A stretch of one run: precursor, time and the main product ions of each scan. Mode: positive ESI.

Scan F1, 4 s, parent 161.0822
79.029:17 92.049:9 93.045:56 95.060:15 96.044:25 107.060:5 108.056:7 111.055:9 119.034:6 119.060:16 120.056:86 121.064:25 134.071:18 161.082:100

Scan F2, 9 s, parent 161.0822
79.029:11 92.050:9 93.045:56 95.061:15 96.044:22 107.061:6 111.055:6 119.034:6 119.060:20 120.056:89 121.064:24 134.071:18 136.051:6 161.083:100

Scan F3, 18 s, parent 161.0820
79.029:11 92.049:9 93.045:55 95.060:18 96.044:21 108.056:6 111.056:9 119.034:6 119.060:18 120.056:80 121.064:27 134.071:16 136.051:5 161.082:100

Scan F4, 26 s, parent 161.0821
79.029:12 92.050:9 93.045:53 95.060:18 96.044:20 107.061:5 108.056:7 111.055:7 119.034:8 119.060:21 120.056:84 121.064:24 134.071:19 161.083:100

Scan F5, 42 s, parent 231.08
80.948:21 82.945:9 88.075:10 112.076:9 124.899:8 128.020:9 146.098:11 186.128:12 189.090:13 199.058:100 212.911:14 213.125:10

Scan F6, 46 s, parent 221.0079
82.014:5 100.024:44 118.035:20 156.966:1 161.096:1 161.971:2 174.938:1 179.981:68 192.948:2 197.992:100 202.997:6 216.002:1 221.008:5

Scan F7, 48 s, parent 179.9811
82.014:8 100.024:100 118.035:46 121.065:1 123.040:2 156.965:3 156.996:1 157.018:6 162.091:1 174.976:4 179.981:42

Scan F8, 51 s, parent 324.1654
87.044:19 88.076:9 94.065:5 95.049:4 98.060:11 116.071:4 130.087:51 144.103:4 160.097:4 204.124:4 260.115:5 274.130:20 292.139:100 306.156:26

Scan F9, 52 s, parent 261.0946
79.055:2 111.045:3 139.086:3 140.903:2 169.098:2 171.063:3 173.096:2 187.111:2 201.126:3 202.117:4 214.904:4 216.101:2 243.139:3 261.094:100

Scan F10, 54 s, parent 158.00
78.997:4 97.008:42 106.992:31 125.003:100 130.008:1 148.019:2 158.003:2

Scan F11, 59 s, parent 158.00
78.997:5 97.008:42 106.992:32 120.024:1 125.003:100 130.008:1 148.018:3 158.003:1

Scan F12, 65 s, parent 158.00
78.997:5 97.008:41 106.992:30 125.003:100 130.008:1 140.070:1 148.018:2 158.003:2

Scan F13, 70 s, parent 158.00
78.997:5 97.008:43 98.060:1 106.992:33 120.024:1 125.003:100 130.008:2 148.018:3 158.003:2

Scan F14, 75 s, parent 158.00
78.997:5 97.008:41 98.060:2 106.992:29 120.024:1 125.003:100 130.008:1 140.071:1 148.019:2 158.003:2

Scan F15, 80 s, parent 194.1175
107.049:2 107.086:1 135.044:36 141.971:2 142.978:3 148.076:2 148.112:1 149.060:2 166.086:1 170.973:5 176.070:1 176.107:2 179.094:1 194.118:100

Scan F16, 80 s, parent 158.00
78.997:4 97.008:41 98.060:2 106.992:30 120.023:1 125.003:100 130.008:1 140.071:1 148.019:3 158.003:2

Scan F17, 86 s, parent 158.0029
78.997:5 97.008:38 98.060:2 106.992:29 116.071:1 125.003:100 140.071:1 148.019:3 158.003:2

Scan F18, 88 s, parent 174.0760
82.029:3 86.060:9 88.076:5 96.044:11 98.060:2 100.039:34 114.055:17 118.050:2 128.071:55 132.066:100 142.050:30 151.018:2 156.066:17 174.076:11

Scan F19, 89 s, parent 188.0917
82.029:4 84.045:5 86.060:19 96.044:14 98.060:3 111.044:6 114.055:39 126.055:3 128.071:100 129.055:4 146.081:79 156.066:43 170.081:6 188.092:12

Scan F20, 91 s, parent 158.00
78.997:5 97.008:39 98.060:3 106.992:31 125.003:100 130.008:2 140.071:1 148.019:3 158.004:1

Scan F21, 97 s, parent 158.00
78.997:4 97.008:42 98.060:3 106.992:30 125.003:100 130.008:1 140.071:2 148.019:3 158.003:1

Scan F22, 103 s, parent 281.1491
121.065:1 133.102:1 147.081:1 217.122:2 219.113:2 235.108:2 236.092:2 237.123:1 245.092:1 245.129:20 263.103:6 263.139:23 264.087:1 281.150:100

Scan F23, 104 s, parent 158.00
78.997:5 97.008:42 98.060:2 106.992:31 112.076:1 125.003:100 130.008:1 140.071:1 148.019:3 158.003:1

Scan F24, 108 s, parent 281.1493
121.101:1 175.075:1 175.112:1 217.121:1 219.114:1 235.110:2 236.092:1 245.091:1 245.129:19 263.103:5 263.139:22 264.087:2 264.123:2 281.150:100

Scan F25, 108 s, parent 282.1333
149.096:6 151.075:8 178.087:12 191.107:5 194.118:9 218.083:2 222.112:5 224.092:11 236.128:25 240.124:5 246.132:5 264.088:9 264.121:4 282.134:100

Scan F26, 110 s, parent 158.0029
78.997:5 97.008:42 98.060:1 106.992:29 112.076:1 125.003:100 130.008:1 140.071:1 148.019:2 158.003:2

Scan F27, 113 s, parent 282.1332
149.096:8 151.076:9 160.076:3 178.086:13 191.106:4 194.117:10 218.119:3 222.112:3 224.092:12 236.128:27 240.123:5 264.084:5 264.125:3 282.134:100

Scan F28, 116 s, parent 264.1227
113.060:1 160.112:3 162.092:1 190.086:1 196.097:1 200.107:1 218.084:1 218.118:4 222.113:2 246.076:1 246.112:15 246.151:1 247.108:1 264.123:100

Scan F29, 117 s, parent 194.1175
107.049:2 135.044:40 141.970:1 142.978:1 147.117:4 148.112:1 149.060:1 166.086:3 170.973:2 176.071:1 176.107:6 194.118:100

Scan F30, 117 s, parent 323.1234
189.091:3 259.104:6 260.092:5 261.124:9 263.102:5 277.117:10 278.103:5 279.134:5 287.103:9 305.077:4 305.113:39 305.148:5 306.098:6 323.124:100

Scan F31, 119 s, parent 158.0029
78.997:4 97.008:42 106.992:30 120.024:1 125.003:100 130.008:2 148.019:3 158.003:1

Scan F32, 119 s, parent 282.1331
105.070:3 149.096:9 151.076:10 160.076:4 178.086:14 191.107:6 194.118:10 218.118:3 222.112:3 224.092:15 236.128:27 240.123:6 264.119:3 282.134:100

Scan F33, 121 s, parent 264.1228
150.127:1 160.112:3 190.086:1 190.123:1 200.108:1 218.082:1 218.118:6 220.134:2 222.113:2 228.102:2 246.076:1 246.112:13 246.150:2 264.123:100

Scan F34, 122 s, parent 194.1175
107.049:3 135.044:38 142.978:1 147.117:7 148.076:1 148.112:1 149.060:1 166.086:4 170.973:1 176.070:2 176.107:9 194.118:100

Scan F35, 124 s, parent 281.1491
124.075:1 136.062:1 136.075:1 218.081:1 219.149:1 221.092:1 235.107:1 236.092:1 245.129:23 263.102:3 263.139:21 264.086:2 264.122:1 281.149:100

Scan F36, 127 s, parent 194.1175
107.049:2 135.044:37 141.971:1 142.978:1 148.076:2 148.112:2 149.060:1 149.071:1 162.091:1 166.086:2 170.973:2 176.069:2 176.107:11 194.118:100

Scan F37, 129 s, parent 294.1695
164.072:1 174.090:1 208.133:1 216.100:1 230.082:1 232.134:1 248.093:2 248.166:1 258.113:1 276.087:2 276.125:2 276.160:2 277.118:2 294.170:100

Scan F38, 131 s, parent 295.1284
189.091:4 231.115:4 232.097:5 233.129:9 235.108:4 249.125:7 250.108:4 251.139:5 259.105:4 277.082:6 277.118:30 277.153:5 278.102:5 295.129:100

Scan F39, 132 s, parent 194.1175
107.049:3 120.081:1 134.096:1 135.044:38 141.970:1 142.978:1 148.112:2 149.071:1 162.092:2 166.086:2 170.973:1 176.071:2 176.107:14 194.118:100

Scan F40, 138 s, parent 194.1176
107.049:3 124.050:2 134.096:1 135.044:40 148.075:1 148.112:5 149.059:1 149.071:1 162.092:3 166.086:2 170.973:2 176.071:3 176.107:15 194.117:100

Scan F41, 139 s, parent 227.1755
79.054:2 96.081:16 97.065:1 113.107:3 114.091:15 115.075:1 138.091:1 181.086:1 209.165:22 227.176:100

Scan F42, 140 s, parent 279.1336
119.086:1 124.076:2 145.101:2 187.111:2 216.102:2 217.135:2 233.129:2 234.112:1 235.145:3 247.108:4 261.087:3 261.123:17 262.108:3 279.135:100

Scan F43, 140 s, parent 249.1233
159.116:1 172.097:2 175.075:1 189.102:2 203.119:6 204.102:2 204.124:1 205.134:3 214.123:3 231.040:2 231.080:3 231.113:28 231.149:45 249.124:100

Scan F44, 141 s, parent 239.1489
87.044:2 89.060:100 107.070:5 114.066:1 126.091:2 133.086:42 151.097:4 177.113:5 193.098:1 195.124:2 207.113:1 221.093:2 221.128:2

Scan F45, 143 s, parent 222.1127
91.054:5 136.076:3 147.068:5 161.083:4 162.091:3 163.076:4 164.144:3 176.107:30 178.122:4 194.117:4 204.067:4 204.102:38 204.121:6 222.113:100

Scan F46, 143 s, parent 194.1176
107.049:3 124.050:2 134.096:2 135.044:41 141.971:1 142.978:1 148.112:3 149.070:1 162.092:7 166.086:3 170.973:2 176.070:5 176.107:10 194.117:100

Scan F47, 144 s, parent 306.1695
174.091:1 242.082:1 246.113:1 260.168:1 261.122:1 270.151:1 278.103:1 288.091:2 288.127:3 288.162:3 288.195:1 289.118:2 289.153:1 306.170:100

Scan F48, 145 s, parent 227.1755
79.054:2 96.081:18 97.065:1 113.107:3 114.091:13 115.076:1 138.091:1 181.086:1 209.165:21 210.149:1 227.176:100

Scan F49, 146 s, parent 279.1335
124.076:3 145.102:2 163.086:3 216.102:2 217.134:2 233.131:4 234.112:2 235.144:4 243.112:2 247.108:7 261.088:3 261.123:15 262.107:3 279.135:100

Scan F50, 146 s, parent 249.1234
176.107:2 186.128:2 188.144:3 189.103:2 202.123:2 203.121:3 204.103:2 205.133:3 214.123:7 231.042:4 231.083:3 231.113:7 231.149:100 249.124:99

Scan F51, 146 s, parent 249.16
176.107:2 186.127:3 188.144:3 189.103:3 202.122:3 203.085:3 203.120:5 205.133:2 214.123:8 231.042:4 231.083:4 231.113:10 231.149:100 249.161:28

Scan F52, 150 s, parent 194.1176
107.050:2 134.096:3 135.044:36 136.076:1 141.970:1 148.076:2 149.071:1 162.091:11 166.086:2 170.973:2 176.070:3 176.107:4 181.074:2 194.118:100

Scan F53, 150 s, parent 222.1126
122.096:3 147.068:4 161.083:2 163.075:2 176.071:3 176.107:29 178.087:4 178.122:4 194.081:3 194.117:5 204.065:4 204.102:34 204.139:4 222.113:100

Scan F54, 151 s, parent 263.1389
86.097:1 87.044:11 157.101:1 173.096:2 201.139:2 217.098:3 217.136:3 219.150:2 231.113:9 235.144:2 245.093:7 245.129:15 246.113:2 263.140:100

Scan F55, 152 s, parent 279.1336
149.023:2 159.081:2 163.087:7 188.095:2 217.098:2 217.135:3 229.098:3 233.128:3 235.145:4 247.108:17 261.086:5 261.123:17 262.106:4 279.135:100

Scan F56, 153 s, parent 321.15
159.080:2 216.101:2 229.087:2 257.090:2 257.119:2 275.101:4 275.137:4 277.156:2 285.123:2 289.119:3 303.097:7 303.140:92 304.119:2 321.149:100

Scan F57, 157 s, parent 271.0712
83.049:2 161.096:3 163.075:2 165.091:3 189.091:3 207.066:2 207.101:2 208.097:3 211.109:1 224.984:3 226.107:2 253.063:2 254.102:3 271.071:100

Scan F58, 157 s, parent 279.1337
122.071:2 145.101:2 163.087:12 216.102:2 217.134:4 233.129:3 234.113:2 235.144:3 243.112:2 247.108:2 261.087:5 261.124:21 262.107:3 279.135:100

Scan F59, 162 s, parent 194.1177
107.049:2 135.044:38 141.971:1 142.978:1 148.076:1 152.071:1 161.084:1 162.092:3 166.085:2 170.973:2 176.070:2 176.107:10 176.143:1 194.118:100

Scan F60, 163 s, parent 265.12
176.107:3 188.092:3 192.102:3 203.120:4 204.102:3 219.116:7 221.129:19 229.098:26 234.077:7 247.108:53 247.144:13 248.092:12 248.128:7 265.119:100

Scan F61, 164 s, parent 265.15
176.107:7 188.092:6 192.102:9 203.118:7 204.102:6 219.114:8 220.095:7 221.129:43 229.098:43 234.077:14 247.108:100 247.144:27 248.092:24 248.128:7

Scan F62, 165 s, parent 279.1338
122.071:4 159.081:3 165.114:5 173.096:3 216.102:4 233.128:4 234.112:4 244.098:3 247.108:5 261.087:3 261.123:20 261.163:3 262.107:5 279.137:100

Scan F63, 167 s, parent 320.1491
202.124:4 202.160:2 230.118:2 230.154:41 240.137:4 246.149:17 258.149:16 275.141:2 276.159:8 302.112:5 302.142:5 302.176:2 303.135:2 320.150:100

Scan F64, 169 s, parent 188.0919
82.029:4 86.060:19 96.045:14 98.060:3 114.055:47 128.071:100 129.055:3 132.066:2 142.050:3 142.087:2 146.081:86 156.066:43 170.081:2 188.092:9

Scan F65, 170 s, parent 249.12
147.081:2 157.102:2 161.097:2 162.092:3 188.094:3 203.069:1 203.119:6 204.102:3 205.134:2 216.090:8 221.129:2 231.113:100 231.151:3 232.097:3

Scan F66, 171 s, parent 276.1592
186.055:2 188.107:1 216.140:1 230.119:1 230.155:1 231.113:1 232.133:1 258.039:3 258.111:1 258.152:4 259.109:2 276.160:100

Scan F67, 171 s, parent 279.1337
124.076:4 137.096:6 145.101:3 190.124:3 233.082:3 233.128:7 234.113:3 235.144:4 247.108:4 261.086:4 261.124:26 261.157:3 262.107:4 279.135:100

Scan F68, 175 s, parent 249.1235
105.070:4 133.102:4 157.101:3 161.096:5 175.112:3 189.092:4 203.120:5 204.103:5 216.090:4 231.077:6 231.114:72 231.150:4 232.097:6 249.124:100

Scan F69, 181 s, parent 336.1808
124.076:2 244.098:2 246.113:1 272.095:2 272.129:2 290.104:3 290.141:3 291.134:2 300.088:2 318.098:7 318.137:6 318.173:4 319.129:2 336.181:100

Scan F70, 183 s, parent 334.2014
218.165:1 236.176:8 254.187:4 272.165:1 288.127:1 289.118:1 290.177:1 316.083:1 316.122:3 316.158:2 316.193:2 317.116:1 317.150:1 334.202:100

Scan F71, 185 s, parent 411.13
201.091:28 255.102:26 257.117:30 283.096:28 285.112:30 287.092:26 301.108:42 319.120:32 329.103:61 347.112:63 365.127:36 375.108:64 393.122:100 411.133:82

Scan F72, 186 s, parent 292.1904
214.087:2 228.102:2 231.090:1 242.081:1 246.112:5 246.150:1 248.166:1 256.098:1 264.123:1 274.108:13 274.145:3 274.181:1 275.139:1 292.191:100

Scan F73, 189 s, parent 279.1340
124.076:5 145.101:4 147.092:23 173.096:4 188.107:4 216.103:5 233.132:9 234.112:8 247.108:7 261.053:6 261.124:26 261.159:5 262.107:10 279.134:100

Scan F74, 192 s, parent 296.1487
105.070:4 132.081:4 149.096:13 165.091:15 190.123:4 191.107:8 192.102:9 208.134:8 238.108:8 250.108:13 250.144:24 278.103:7 278.140:4 296.150:100

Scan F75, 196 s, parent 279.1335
147.092:42 173.096:6 176.095:6 188.108:10 203.118:16 216.102:10 229.097:5 233.129:8 234.112:10 235.109:6 247.108:38 261.123:26 262.107:12 279.134:100

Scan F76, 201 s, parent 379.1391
199.112:23 213.091:22 227.107:22 269.117:30 271.133:23 287.129:26 297.112:35 301.112:24 315.125:58 333.137:48 343.121:41 347.168:53 361.137:100 361.177:30

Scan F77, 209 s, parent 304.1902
123.081:1 189.103:3 205.086:1 217.109:2 223.096:1 259.144:2 260.165:1 269.101:3 286.111:2 286.148:2 286.182:3 287.107:1 287.139:18 304.191:100

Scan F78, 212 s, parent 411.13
255.102:44 259.097:46 301.107:53 319.119:42 329.104:62 329.134:50 347.114:93 347.155:44 365.125:54 375.104:81 375.151:49 393.113:85 393.169:100 411.129:89

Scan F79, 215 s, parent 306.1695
96.081:6 184.040:2 205.086:2 228.139:4 256.134:7 260.127:3 260.165:4 262.180:3 274.034:5 274.143:11 288.090:2 288.125:4 288.160:10 306.170:100

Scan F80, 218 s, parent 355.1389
189.092:44 203.107:59 217.086:50 227.107:43 231.101:52 245.080:46 245.117:73 263.090:43 273.112:72 291.086:42 291.122:100 309.128:46 319.118:94 337.134:96

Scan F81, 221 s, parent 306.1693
96.081:8 119.086:2 205.086:3 214.086:2 228.139:5 256.133:8 260.164:3 262.217:2 274.144:12 288.089:2 288.125:4 288.160:13 288.195:2 306.170:100

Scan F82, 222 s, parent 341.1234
187.112:41 189.091:53 203.106:52 215.107:42 217.087:52 231.101:75 249.110:47 259.096:72 259.133:45 277.107:98 295.119:66 305.102:71 323.114:100 341.124:81

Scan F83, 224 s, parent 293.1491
124.076:9 176.107:8 187.111:7 202.123:19 204.139:23 230.118:8 247.143:13 248.128:49 249.160:7 258.112:7 261.123:11 275.138:21 276.123:22 293.150:100

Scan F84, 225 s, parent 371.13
159.081:43 189.091:43 203.107:45 215.107:51 219.101:54 243.102:49 247.097:58 261.113:84 271.097:53 289.107:96 307.118:85 317.101:58 335.113:100 353.122:78

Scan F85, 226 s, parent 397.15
227.107:50 259.096:39 269.118:56 273.113:57 287.128:68 315.123:79 333.097:53 333.135:100 343.118:46 351.148:39 361.131:91 379.103:39 379.144:99 397.153:85

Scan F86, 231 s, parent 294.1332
160.076:5 174.092:6 188.107:6 189.078:5 202.086:10 234.112:11 248.128:14 258.113:6 262.107:82 276.087:8 276.123:37 276.159:9 276.196:6 294.134:100

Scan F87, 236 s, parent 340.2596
87.044:57 100.112:37 114.092:11 175.097:21 196.170:13 209.165:9 213.196:38 276.125:11 294.135:10 304.119:9 322.130:32 322.167:8 322.249:86 340.260:100

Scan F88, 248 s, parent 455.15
109.065:52 257.116:51 299.128:53 313.107:62 327.123:77 331.116:55 345.137:59 373.128:71 373.167:53 377.122:57 391.138:89 419.128:100 437.142:76 447.346:69

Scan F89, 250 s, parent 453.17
311.127:53 325.144:63 329.140:52 343.121:69 343.149:61 353.139:62 371.153:100 389.116:80 389.168:65 399.147:58 407.129:57 417.162:77 435.115:57 435.178:100

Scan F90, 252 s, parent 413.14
201.091:48 215.108:57 243.102:49 257.118:56 275.128:49 285.112:61 303.123:76 313.107:52 331.117:93 349.129:100 359.110:51 367.140:51 377.119:81 395.130:78

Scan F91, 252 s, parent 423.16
227.106:42 285.113:41 313.107:54 313.143:60 323.128:42 331.119:46 341.139:69 359.109:46 359.152:93 377.116:43 377.168:60 387.147:90 405.120:82 405.166:100

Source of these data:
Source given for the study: environmental samples
MS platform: Q Exactive
Preparation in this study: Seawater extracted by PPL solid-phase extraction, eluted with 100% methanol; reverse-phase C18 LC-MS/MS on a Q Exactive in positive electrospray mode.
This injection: latitude and longitude as deposited: 34.85 N, 121.46 W; method: C18 reverse phase, positive ESI, Q Exactive; material: seawater dissolved organic matter; extract: PPL solid-phase extraction, methanol elution
Dataset: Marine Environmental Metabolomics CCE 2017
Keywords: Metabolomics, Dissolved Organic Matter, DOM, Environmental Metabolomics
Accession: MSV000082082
